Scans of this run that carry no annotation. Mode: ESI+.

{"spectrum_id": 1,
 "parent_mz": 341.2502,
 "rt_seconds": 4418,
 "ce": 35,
 "mzs": [323.261],
 "intensities": [1.000]}

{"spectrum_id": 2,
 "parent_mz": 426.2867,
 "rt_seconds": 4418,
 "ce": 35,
 "mzs": [167.010,225.203,227.164,245.163,291.197,324.160,325.677,333.377,356.997,374.990,377.961,379.131,380.184,383.375,385.015,386.681,390.409,395.069,398.171,404.249,408.091,409.116],
 "intensities": [0.110,0.105,0.097,0.092,0.043,0.045,0.097,0.051,0.096,0.048,0.081,0.059,0.086,0.130,0.143,0.057,0.161,0.133,0.049,0.069,1.000,0.386]}

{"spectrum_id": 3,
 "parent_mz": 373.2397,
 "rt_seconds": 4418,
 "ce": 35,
 "mzs": [160.990,168.936,173.014,184.918,187.052,191.144,205.780,216.030,243.106,261.263,279.250,281.067,301.147,311.276,313.253,327.228,337.145,343.277,350.055,354.654,355.261],
 "intensities": [0.046,0.060,0.040,0.031,0.044,0.072,0.070,0.032,0.057,0.037,0.122,0.169,0.051,0.043,0.037,0.036,0.054,0.075,0.052,0.129,1.000]}

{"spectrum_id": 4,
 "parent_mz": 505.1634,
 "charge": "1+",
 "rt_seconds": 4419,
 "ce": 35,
 "mzs": [197.106,224.182,374.294,431.441,459.438,463.786],
 "intensities": [1.000,0.221,0.734,0.261,0.451,0.295]}

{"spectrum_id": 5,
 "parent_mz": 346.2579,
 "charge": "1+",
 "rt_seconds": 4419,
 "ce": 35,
 "mzs": [112.970,145.084,149.014,168.963,181.165,193.142,197.088,199.139,205.025,209.186,211.133,220.971,241.291,253.320,275.229,282.759,293.278,297.037,310.163,310.915,328.193,329.057],
 "intensities": [0.127,0.094,0.106,0.148,0.217,0.099,0.097,0.166,0.121,0.127,0.164,0.116,0.380,0.121,1.000,0.147,0.762,0.204,0.409,0.230,0.890,0.572]}

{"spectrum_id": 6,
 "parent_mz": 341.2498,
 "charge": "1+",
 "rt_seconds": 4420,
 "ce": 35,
 "mzs": [323.291],
 "intensities": [1.000]}

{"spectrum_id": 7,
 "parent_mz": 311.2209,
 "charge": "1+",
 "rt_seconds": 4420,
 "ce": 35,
 "mzs": [190.817,222.922,253.215,293.299],
 "intensities": [0.035,0.044,0.053,1.000]}

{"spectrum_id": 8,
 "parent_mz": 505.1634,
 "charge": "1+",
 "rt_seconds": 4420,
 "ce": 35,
 "mzs": [254.194,286.854,311.291,344.062,346.158,363.139,393.227,397.451,404.107,434.273,445.481,451.254,457.356,464.038,470.524,473.475,475.703,487.402,488.372,495.941,496.726,497.961],
 "intensities": [1.000,0.063,0.218,0.189,0.235,0.132,0.068,0.088,0.246,0.302,0.069,0.110,0.223,0.171,0.077,0.122,0.124,0.908,0.309,0.128,0.490,0.154]}

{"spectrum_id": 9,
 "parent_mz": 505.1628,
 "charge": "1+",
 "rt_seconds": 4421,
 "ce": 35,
 "mzs": [177.149,193.097,196.809,232.168,253.146,277.017,302.997,306.226,385.254,397.180,407.426,420.722,451.451,454.080,458.952,460.270,463.837,469.143,477.732,487.401,488.296,490.746],
 "intensities": [0.081,0.046,0.061,0.126,1.000,0.040,0.040,0.064,0.040,0.055,0.044,0.072,0.040,0.061,0.130,0.105,0.106,0.152,0.135,0.234,0.117,0.072]}

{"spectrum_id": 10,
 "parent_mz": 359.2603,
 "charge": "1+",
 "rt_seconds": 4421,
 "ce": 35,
 "mzs": [134.994,204.961,243.199,251.213,265.334,310.162,312.932,322.877,341.276],
 "intensities": [0.097,0.242,0.190,0.459,0.442,0.140,0.185,0.183,1.000]}

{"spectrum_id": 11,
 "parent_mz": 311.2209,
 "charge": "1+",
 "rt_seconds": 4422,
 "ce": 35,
 "mzs": [253.153,275.161,293.293],
 "intensities": [0.117,0.130,1.000]}

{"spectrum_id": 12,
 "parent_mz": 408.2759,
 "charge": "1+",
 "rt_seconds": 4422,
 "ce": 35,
 "mzs": [130.841,152.942,183.084,184.951,229.273,231.982,265.294,337.260,341.279,349.300,355.253,362.998,366.813,384.991,389.897,390.760],
 "intensities": [0.049,0.079,0.068,0.046,0.115,0.082,0.170,0.284,0.417,0.050,0.203,0.134,0.270,0.169,0.099,1.000]}

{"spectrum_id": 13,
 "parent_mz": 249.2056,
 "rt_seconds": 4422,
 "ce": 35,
 "mzs": [100.862,116.922,132.966,173.022,174.920,227.992,231.005],
 "intensities": [0.032,0.067,0.037,1.000,0.165,0.042,0.134]}

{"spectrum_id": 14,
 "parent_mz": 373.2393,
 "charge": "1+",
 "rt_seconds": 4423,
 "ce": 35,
 "mzs": [189.083,194.020,211.060,214.980,239.219,243.245,257.264,273.093,279.155,280.205,281.213,283.035,295.254,297.271,310.920,327.169,330.911,332.111,337.378,343.130,355.182,363.762],
 "intensities": [0.050,0.065,0.046,0.036,0.038,0.060,0.112,0.054,0.198,0.037,0.062,0.041,0.045,0.040,0.044,0.169,0.082,0.056,0.085,0.168,1.000,0.076]}

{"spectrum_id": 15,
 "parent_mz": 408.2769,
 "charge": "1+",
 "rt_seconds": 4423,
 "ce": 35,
 "mzs": [125.128,179.073,183.131,204.076,239.014,250.034,253.158,256.890,272.311,283.333,285.306,304.896,329.024,337.273,349.291,355.033,359.269,362.048,372.402,373.086,390.407,391.285],
 "intensities": [0.081,0.048,0.147,0.156,0.060,0.049,0.155,0.069,0.069,0.110,0.050,0.076,0.119,0.114,0.070,0.194,0.168,0.095,0.431,0.262,1.000,0.435]}

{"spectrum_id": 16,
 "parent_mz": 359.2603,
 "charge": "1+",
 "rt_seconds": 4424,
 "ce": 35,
 "mzs": [121.122,251.223,310.272,323.211,341.255],
 "intensities": [0.041,0.311,0.049,0.078,1.000]}

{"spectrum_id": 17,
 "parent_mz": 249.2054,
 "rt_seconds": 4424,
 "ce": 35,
 "mzs": [114.968,173.059,174.903,205.038,207.188,221.906,230.993],
 "intensities": [0.354,1.000,0.042,0.045,0.047,0.039,0.238]}

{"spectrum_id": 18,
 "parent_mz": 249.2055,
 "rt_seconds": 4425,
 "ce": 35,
 "mzs": [114.867,116.991,172.892,175.001,193.221,231.038],
 "intensities": [0.245,0.052,1.000,0.109,0.038,0.194]}

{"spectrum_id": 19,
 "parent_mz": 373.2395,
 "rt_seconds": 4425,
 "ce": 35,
 "mzs": [152.956,156.934,167.167,172.952,185.126,193.086,209.935,212.937,221.146,279.171,281.158,285.031,305.091,309.359,315.281,327.250,328.997,332.275,337.284,355.097,355.784,364.357],
 "intensities": [0.065,0.030,0.035,0.049,0.057,0.040,0.160,0.047,0.034,0.164,0.192,0.045,0.043,0.034,0.047,0.138,0.035,0.031,0.175,1.000,0.035,0.037]}

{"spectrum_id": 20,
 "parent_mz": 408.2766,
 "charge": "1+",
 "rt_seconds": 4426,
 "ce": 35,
 "mzs": [155.100,162.967,181.093,209.268,242.917,250.063,255.011,256.806,265.140,289.061,323.402,328.844,330.328,337.353,339.303,340.986,355.254,372.181,377.133,379.117,390.293,391.362],
 "intensities": [0.064,0.045,0.043,0.058,0.068,0.125,0.096,0.034,0.082,0.061,0.172,0.102,0.047,0.167,0.106,0.036,0.269,0.112,0.154,0.093,1.000,0.406]}

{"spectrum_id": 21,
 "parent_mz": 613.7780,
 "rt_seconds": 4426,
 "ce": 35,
 "mzs": [313.151,351.367,385.335,388.421,398.107,401.269,409.313,485.256,501.369,539.133,554.119,571.245,571.885,574.521,578.118,595.419,596.484,597.780,599.284,609.243],
 "intensities": [0.223,0.269,0.107,0.401,0.187,0.131,0.158,1.000,0.328,0.186,0.327,0.163,0.337,0.196,0.092,0.423,0.346,0.070,0.298,0.104]}

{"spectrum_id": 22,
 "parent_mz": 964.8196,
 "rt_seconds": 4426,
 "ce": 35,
 "mzs": [881.753,885.047,897.407,940.743],
 "intensities": [0.636,0.616,0.238,1.000]}

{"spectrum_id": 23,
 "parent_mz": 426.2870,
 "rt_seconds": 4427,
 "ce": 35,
 "mzs": [123.908,151.063,203.023,239.194,255.148,281.266,298.923,316.383,332.363,340.237,341.187,352.257,363.382,368.361,372.441,373.099,380.247,385.131,391.124,407.030,408.249,409.103],
 "intensities": [0.053,0.048,0.063,0.096,0.079,0.071,0.104,0.036,0.051,0.061,0.033,0.088,0.035,0.063,0.223,0.041,0.150,0.038,0.243,0.053,1.000,0.233]}

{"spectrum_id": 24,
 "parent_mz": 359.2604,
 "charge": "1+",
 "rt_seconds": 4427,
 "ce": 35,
 "mzs": [251.137,259.096,265.303,323.145,330.949,341.252],
 "intensities": [0.134,0.044,0.075,0.049,0.037,1.000]}

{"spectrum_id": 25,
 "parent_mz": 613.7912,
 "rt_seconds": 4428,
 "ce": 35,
 "mzs": [227.086,390.240,401.761,479.460,480.814,485.289,499.162,510.464,528.240,552.242,567.203,569.907,577.987,595.374,596.471],
 "intensities": [0.651,0.118,0.140,0.172,0.090,0.154,0.348,0.225,0.210,0.165,1.000,0.251,0.629,0.961,0.664]}

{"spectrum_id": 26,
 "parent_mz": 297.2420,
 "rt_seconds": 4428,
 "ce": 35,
 "mzs": [197.044,239.178,251.316,261.263,265.121,279.152],
 "intensities": [0.072,0.127,0.043,0.106,0.048,1.000]}

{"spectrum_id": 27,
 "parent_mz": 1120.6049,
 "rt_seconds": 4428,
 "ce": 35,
 "mzs": [316.867,558.025,708.981,843.684,852.878,858.031,989.975],
 "intensities": [0.413,0.252,0.396,0.117,0.140,0.199,1.000]}

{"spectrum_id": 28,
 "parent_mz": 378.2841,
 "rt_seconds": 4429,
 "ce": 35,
 "mzs": [126.875,132.988,137.007,145.980,146.857,172.997,175.051,177.094,179.220,184.061,185.119,192.942,194.965,198.988,265.226,288.968,318.355,337.225,342.860,347.194,360.345,361.274],
 "intensities": [0.173,0.071,0.053,0.073,0.046,0.042,0.092,0.102,0.079,0.045,0.108,0.076,0.062,0.050,0.070,0.267,0.079,0.055,0.250,0.053,1.000,0.494]}

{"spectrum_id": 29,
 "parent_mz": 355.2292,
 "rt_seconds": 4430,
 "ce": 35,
 "mzs": [225.096,261.237,313.766,337.261],
 "intensities": [0.045,0.043,0.188,1.000]}

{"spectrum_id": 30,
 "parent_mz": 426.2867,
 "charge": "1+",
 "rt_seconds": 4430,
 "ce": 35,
 "mzs": [144.990,154.879,203.228,216.075,221.278,241.156,255.790,262.239,263.157,269.234,288.292,314.106,332.221,352.121,355.209,380.133,381.456,390.136,390.829,408.179,409.345,411.376],
 "intensities": [0.058,0.092,0.050,0.128,0.057,0.064,0.069,0.054,0.113,0.076,0.053,0.048,0.077,0.058,0.109,0.171,0.067,0.104,0.267,1.000,0.127,0.057]}

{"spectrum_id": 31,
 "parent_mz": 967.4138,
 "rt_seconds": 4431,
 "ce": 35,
 "mzs": [667.078,763.670,840.691,883.774,899.694,907.099,909.511,911.877,918.571,949.020,949.788],
 "intensities": [0.403,0.911,0.251,0.396,0.713,0.962,0.658,0.640,0.605,1.000,0.585]}

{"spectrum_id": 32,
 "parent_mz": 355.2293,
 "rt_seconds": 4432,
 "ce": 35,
 "mzs": [243.190,313.353,314.007,337.236],
 "intensities": [0.034,0.079,0.177,1.000]}

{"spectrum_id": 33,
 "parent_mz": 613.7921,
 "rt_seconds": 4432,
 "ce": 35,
 "mzs": [390.187,425.478,479.305,481.428,485.372,492.436,509.680,528.131,529.856,567.331,578.504,581.774,595.402,604.368],
 "intensities": [0.275,0.331,0.082,0.134,0.179,0.073,0.273,0.216,0.160,0.200,0.156,1.000,0.181,0.160]}

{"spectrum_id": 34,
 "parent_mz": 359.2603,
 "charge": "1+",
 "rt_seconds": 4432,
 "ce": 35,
 "mzs": [105.117,113.012,127.034,140.998,189.005,193.199,199.255,214.934,219.220,221.109,253.142,255.251,275.097,282.257,288.901,293.005,302.241,309.044,311.260,325.110,342.133,343.259],
 "intensities": [0.203,0.156,0.302,0.191,0.278,0.517,0.266,0.479,0.852,0.556,0.751,0.340,0.407,0.303,0.197,0.876,0.466,0.779,0.443,0.179,1.000,0.890]}

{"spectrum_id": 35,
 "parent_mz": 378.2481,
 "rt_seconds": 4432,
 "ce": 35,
 "mzs": [123.021,125.069,137.047,140.992,144.973,151.096,186.954,192.783,201.216,233.117,249.966,253.305,273.088,301.318,322.250,329.052,337.189,342.721,349.107,360.170,361.217,369.434],
 "intensities": [0.102,0.060,0.125,0.279,0.174,0.183,0.079,0.068,0.058,0.105,0.065,0.066,0.130,0.282,0.102,0.129,0.170,0.408,0.068,1.000,0.598,0.230]}

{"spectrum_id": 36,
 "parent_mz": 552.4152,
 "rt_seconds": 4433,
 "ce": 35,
 "mzs": [342.205,353.240,470.181,505.158,537.689],
 "intensities": [0.815,0.667,0.456,1.000,0.196]}

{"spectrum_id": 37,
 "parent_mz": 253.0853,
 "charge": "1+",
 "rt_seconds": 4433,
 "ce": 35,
 "mzs": [128.872,151.016,152.065,165.036,169.074,182.081,184.969,197.137,217.225,224.994,235.175,238.212,239.155,253.085],
 "intensities": [0.057,1.000,0.089,0.052,0.038,0.067,0.055,0.052,0.042,0.157,0.080,0.139,0.107,0.865]}

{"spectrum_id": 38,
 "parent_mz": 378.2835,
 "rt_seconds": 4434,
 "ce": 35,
 "mzs": [127.049,129.111,136.991,144.913,151.154,169.035,175.030,183.208,204.945,223.042,234.964,275.101,279.108,283.102,288.914,304.268,314.241,328.841,343.112,360.082,360.967,369.749],
 "intensities": [0.077,0.083,0.295,0.267,0.107,0.078,0.119,0.151,0.095,0.158,0.103,0.094,0.139,0.072,0.212,0.087,0.156,0.094,0.548,1.000,0.625,0.133]}

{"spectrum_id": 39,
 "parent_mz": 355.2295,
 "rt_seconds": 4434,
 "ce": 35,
 "mzs": [337.215],
 "intensities": [1.000]}

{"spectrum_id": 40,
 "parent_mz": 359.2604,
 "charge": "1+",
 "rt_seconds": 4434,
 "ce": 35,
 "mzs": [143.038,147.161,163.015,191.106,194.952,205.069,206.907,209.045,223.135,225.270,251.146,251.897,275.233,288.911,293.262,314.924,324.389,337.027,341.668,342.286,343.088,351.118],
 "intensities": [0.050,0.076,0.083,0.072,0.067,0.053,0.056,0.042,0.162,0.105,0.083,0.061,0.086,0.055,0.173,0.033,0.233,0.047,0.120,1.000,0.072,0.032]}

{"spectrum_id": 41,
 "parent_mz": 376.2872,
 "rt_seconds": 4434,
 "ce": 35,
 "mzs": [154.802,165.070,166.931,186.859,209.257,245.172,256.259,263.964,273.327,286.977,291.159,292.255,299.245,309.268,313.106,327.199,331.180,335.056,341.376,345.312,357.863,358.693],
 "intensities": [0.102,0.125,0.236,0.076,0.128,0.054,0.077,0.322,0.110,0.117,0.331,0.219,0.182,0.691,0.662,0.939,0.067,0.090,0.535,0.081,1.000,0.096]}

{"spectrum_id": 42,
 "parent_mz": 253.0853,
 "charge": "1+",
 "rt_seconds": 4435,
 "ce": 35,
 "mzs": [108.902,129.081,151.033,151.979,182.156,225.147,235.201,238.103,238.976],
 "intensities": [0.037,0.068,1.000,0.127,0.063,0.086,0.152,0.232,0.038]}

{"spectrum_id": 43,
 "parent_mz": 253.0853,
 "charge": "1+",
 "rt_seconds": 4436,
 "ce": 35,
 "mzs": [129.899,147.078,150.933,151.992,155.112,178.989,179.999,185.171,225.146,226.055,235.272,236.228,238.101,239.099,250.963],
 "intensities": [0.045,0.049,1.000,0.447,0.034,0.031,0.039,0.060,0.045,0.032,0.076,0.049,0.059,0.107,0.064]}

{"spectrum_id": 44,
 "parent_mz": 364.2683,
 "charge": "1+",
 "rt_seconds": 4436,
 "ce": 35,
 "mzs": [108.997,110.862,125.149,135.079,137.157,169.069,250.773,279.987,293.315,306.264,329.324,330.251],
 "intensities": [0.682,0.538,0.507,1.000,0.400,0.260,0.177,0.242,0.313,0.722,0.481,0.450]}

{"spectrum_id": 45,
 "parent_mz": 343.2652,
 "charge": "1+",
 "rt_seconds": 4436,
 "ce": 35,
 "mzs": [255.110,325.289],
 "intensities": [0.038,1.000]}

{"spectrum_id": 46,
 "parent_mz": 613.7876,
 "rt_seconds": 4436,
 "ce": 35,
 "mzs": [293.202,318.170,441.095,458.195,551.405,553.574,567.187,579.311,584.729,595.996,599.832],
 "intensities": [0.209,0.460,0.142,0.213,0.751,0.351,0.591,1.000,0.446,0.445,0.331]}

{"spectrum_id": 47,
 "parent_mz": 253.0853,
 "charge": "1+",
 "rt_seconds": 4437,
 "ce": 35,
 "mzs": [104.885,129.045,151.059,152.117,179.165,182.157,185.073,197.034,225.174,235.111,238.170],
 "intensities": [0.031,0.142,1.000,0.122,0.043,0.034,0.058,0.100,0.102,0.148,0.326]}

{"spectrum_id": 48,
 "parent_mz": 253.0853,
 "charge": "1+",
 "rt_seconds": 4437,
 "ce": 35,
 "mzs": [128.946,129.979,142.037,151.042,151.962,154.991,169.098,179.086,184.865,185.901,194.998,197.995,210.008,227.193,235.226,238.028,239.169,240.149],
 "intensities": [0.085,0.110,0.103,1.000,0.719,0.142,0.048,0.036,0.040,0.062,0.037,0.071,0.069,0.054,0.047,0.313,0.240,0.053]}

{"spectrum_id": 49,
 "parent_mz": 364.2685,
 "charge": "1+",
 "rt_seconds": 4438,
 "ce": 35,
 "mzs": [105.118,131.003,133.108,139.050,149.159,167.056,177.006,196.977,231.984,235.127,247.176,258.913,277.284,295.367,298.708,309.926,315.138,319.667,329.040,346.001,347.127],
 "intensities": [0.129,0.152,0.337,0.129,0.115,0.140,0.084,0.254,0.110,0.170,0.115,0.093,0.289,0.110,0.154,0.099,0.237,0.078,0.441,1.000,0.296]}

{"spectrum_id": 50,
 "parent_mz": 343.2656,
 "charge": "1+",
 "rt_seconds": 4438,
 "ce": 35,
 "mzs": [307.078,325.363],
 "intensities": [0.045,1.000]}

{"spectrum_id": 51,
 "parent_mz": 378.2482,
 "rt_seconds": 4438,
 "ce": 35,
 "mzs": [127.042,144.876,151.039,153.101,178.902,181.040,187.241,193.240,199.213,211.024,221.143,264.228,291.016,294.236,337.041,337.716,342.823,347.028,360.121,361.024],
 "intensities": [0.063,0.121,0.118,0.052,0.146,0.108,0.042,0.120,0.100,0.089,0.139,0.055,0.096,0.079,0.239,0.125,0.261,0.427,1.000,0.580]}

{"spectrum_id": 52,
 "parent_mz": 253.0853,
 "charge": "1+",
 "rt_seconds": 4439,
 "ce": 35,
 "mzs": [129.052,151.047,152.036,166.992,168.867,183.072,185.872,197.057,218.248,225.233,226.276,238.079,238.989,240.228],
 "intensities": [0.139,1.000,0.308,0.046,0.068,0.069,0.035,0.071,0.038,0.136,0.042,0.232,0.121,0.041]}

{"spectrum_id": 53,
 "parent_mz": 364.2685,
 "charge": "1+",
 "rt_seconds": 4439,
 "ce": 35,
 "mzs": [120.965,130.993,149.002,161.157,167.060,173.127,175.109,183.231,219.076,239.224,253.195,259.110,270.792,276.158,277.300,322.963,327.735,328.371,329.356,336.334,346.244,347.119],
 "intensities": [0.083,0.081,0.191,0.077,0.067,0.067,0.065,0.061,0.082,0.068,0.062,0.068,0.083,0.074,0.364,0.110,0.055,0.111,0.111,0.088,1.000,0.154]}

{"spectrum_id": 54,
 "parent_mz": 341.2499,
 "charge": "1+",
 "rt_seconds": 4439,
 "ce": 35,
 "mzs": [325.302],
 "intensities": [1.000]}

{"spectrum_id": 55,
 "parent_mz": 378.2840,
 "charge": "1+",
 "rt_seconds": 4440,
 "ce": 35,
 "mzs": [112.869,121.106,143.141,144.857,148.908,154.918,159.182,173.148,177.005,197.019,198.990,209.050,211.061,227.220,246.090,272.979,277.246,311.301,318.053,343.264,357.178,369.448],
 "intensities": [0.254,1.000,0.395,0.993,0.485,0.745,0.412,0.631,0.492,0.520,0.656,0.371,0.953,0.284,0.326,0.760,0.793,0.407,0.783,0.577,0.282,0.949]}

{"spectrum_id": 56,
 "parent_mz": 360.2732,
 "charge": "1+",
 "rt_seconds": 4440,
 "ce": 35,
 "mzs": [122.941,123.974,126.831,173.101,181.059,183.125,193.194,197.147,207.111,209.240,210.814,218.931,223.285,256.995,267.144,293.263,298.995,300.284,307.273,311.024,322.130,342.359],
 "intensities": [0.117,0.095,0.142,0.105,0.119,0.107,0.124,0.235,0.108,0.195,0.092,0.109,0.224,0.190,0.071,0.132,0.074,0.213,0.094,0.166,0.103,1.000]}

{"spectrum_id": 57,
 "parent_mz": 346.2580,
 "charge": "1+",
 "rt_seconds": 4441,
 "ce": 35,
 "mzs": [140.981,163.139,181.117,189.026,193.163,197.223,205.252,214.980,223.124,227.190,235.175,238.927,241.247,251.290,252.799,275.254,279.337,293.264,296.834,305.138,328.349,329.100],
 "intensities": [0.178,0.122,0.109,0.143,0.110,0.105,0.137,0.097,0.280,0.197,0.190,0.268,0.398,0.097,0.208,1.000,0.145,0.652,0.183,0.154,0.930,0.204]}

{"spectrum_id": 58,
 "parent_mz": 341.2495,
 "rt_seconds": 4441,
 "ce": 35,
 "mzs": [186.953,245.019,247.165,323.337],
 "intensities": [0.038,0.033,0.040,1.000]}

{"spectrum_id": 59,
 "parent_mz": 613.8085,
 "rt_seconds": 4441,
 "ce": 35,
 "mzs": [249.043,390.996,404.139,467.342,579.384,595.261,596.266,597.485],
 "intensities": [0.049,0.049,0.292,0.054,0.034,1.000,0.411,0.201]}

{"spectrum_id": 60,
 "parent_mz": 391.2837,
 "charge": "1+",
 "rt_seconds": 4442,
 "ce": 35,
 "mzs": [120.833,128.077,133.083,149.001,150.004,150.957,155.035,167.927,193.076,210.977,260.795,278.066,278.963,279.977,324.165,340.234,343.323,344.058,357.102,361.157,373.989,375.101],
 "intensities": [0.122,0.123,0.077,1.000,0.352,0.107,0.106,0.149,0.076,0.086,0.192,0.109,0.275,0.164,0.071,0.167,0.485,0.140,0.159,0.210,0.113,0.259]}

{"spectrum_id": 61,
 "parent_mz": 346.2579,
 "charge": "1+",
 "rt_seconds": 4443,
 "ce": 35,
 "mzs": [161.069,177.204,185.082,189.067,191.243,193.036,223.100,235.211,239.153,241.172,252.309,253.178,265.064,267.319,275.312,293.290,297.003,304.870,310.741,319.332,328.205,329.134],
 "intensities": [0.112,0.101,0.121,0.157,0.172,0.098,0.545,0.495,0.292,0.240,0.095,0.278,0.130,0.104,1.000,0.892,0.254,0.109,0.398,0.128,0.979,0.501]}

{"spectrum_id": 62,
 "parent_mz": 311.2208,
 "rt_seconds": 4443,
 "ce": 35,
 "mzs": [251.184,253.226,275.260,293.232],
 "intensities": [0.063,0.053,0.095,1.000]}

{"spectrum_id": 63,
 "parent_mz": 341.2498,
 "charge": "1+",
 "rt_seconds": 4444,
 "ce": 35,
 "mzs": [245.307,305.331,323.270],
 "intensities": [0.031,0.035,1.000]}

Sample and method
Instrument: LTQ-FT (Thermo Fisher Scientific)
Sample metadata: blank or medium control
Title: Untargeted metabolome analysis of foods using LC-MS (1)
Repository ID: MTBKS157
